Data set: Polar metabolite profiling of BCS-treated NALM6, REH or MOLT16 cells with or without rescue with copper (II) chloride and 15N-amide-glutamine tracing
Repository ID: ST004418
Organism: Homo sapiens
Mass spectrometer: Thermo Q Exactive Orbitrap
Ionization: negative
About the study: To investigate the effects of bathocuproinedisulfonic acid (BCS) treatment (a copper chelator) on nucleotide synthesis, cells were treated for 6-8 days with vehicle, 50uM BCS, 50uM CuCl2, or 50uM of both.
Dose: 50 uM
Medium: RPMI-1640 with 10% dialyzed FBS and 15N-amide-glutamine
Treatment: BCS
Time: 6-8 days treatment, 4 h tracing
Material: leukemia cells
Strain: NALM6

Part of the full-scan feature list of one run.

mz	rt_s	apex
231.015	732	3.2e5
194.929	732	1.9e5
389.986	732	1.3e5
142.016	734	3.7e5
138.972	734	2.6e5
112.989	734	1.3e5
169.016	734	1.2e5
482.962	735	9.8e5
483.959	735	9.3e5
442.018	735	4.7e5
133.016	735	1.3e6
186.006	735	7.5e5
505.928	735	5.7e5
251.962	735	3.3e5
365.037	735	3.2e5
174.042	735	2.0e5
316.031	735	1.9e5
272.042	735	1.8e5
440.050	735	1.7e5
351.038	735	1.6e5
392.904	735	1.5e5
403.992	735	1.2e5
423.023	736	5.4e5
391.033	736	3.3e5
422.027	736	1.3e5
504.931	737	4.6e5
252.461	737	3.6e5
211.002	737	2.2e5
458.938	737	1.3e5
144.982	737	1.1e5
124.018	738	1.4e6
290.968	738	1.1e6
123.010	738	7.5e5
318.047	738	2.5e5
305.063	738	2.0e5
436.957	738	1.5e5
177.005	738	1.5e5
216.016	740	2.0e6
96.970	740	1.3e6
125.026	740	7.0e5
197.978	740	2.4e5
212.990	740	1.5e5
402.995	740	1.2e5
244.047	741	4.0e5
259.023	741	3.0e5
168.992	741	7.9e5
78.959	741	3.2e5
351.058	741	1.4e5
294.994	741	1.2e5
678.986	742	1.5e5
700.969	743	1.2e5
360.971	744	8.1e5
398.956	744	1.5e5
257.982	745	1.0e6
310.989	745	4.9e5
426.071	745	2.8e5
407.028	745	1.3e5
604.071	746	3.4e5
309.993	746	1.3e5
388.967	747	2.1e5
219.015	750	1.5e5
395.084	750	1.2e5
481.978	752	3.7e5
251.470	752	2.6e5
369.000	752	2.3e5
449.058	752	2.0e5
201.041	752	2.0e5
112.990	752	1.5e5
421.064	753	2.8e5
333.047	753	2.0e5
503.947	753	1.6e5
382.064	755	4.4e5
382.052	755	2.1e5
277.057	755	1.4e5
367.053	755	1.3e5
227.203	755	1.2e5
385.063	755	1.1e5
363.038	756	5.4e5
247.010	756	4.9e5
380.053	756	4.3e5
359.026	756	2.2e5
482.976	756	1.9e5
274.057	756	1.8e5
251.969	756	1.5e5
362.042	758	1.5e5
381.049	758	1.6e6
337.042	758	4.2e5
197.911	758	4.2e5
153.948	758	1.2e5
108.005	759	1.1e6
197.977	759	1.1e6
197.973	759	4.2e5
140.037	759	3.0e5
390.068	759	2.5e5
360.058	759	2.1e5
275.014	759	2.0e5
243.063	759	1.7e5
261.073	759	1.6e5
197.960	759	1.4e5
338.073	759	1.4e5
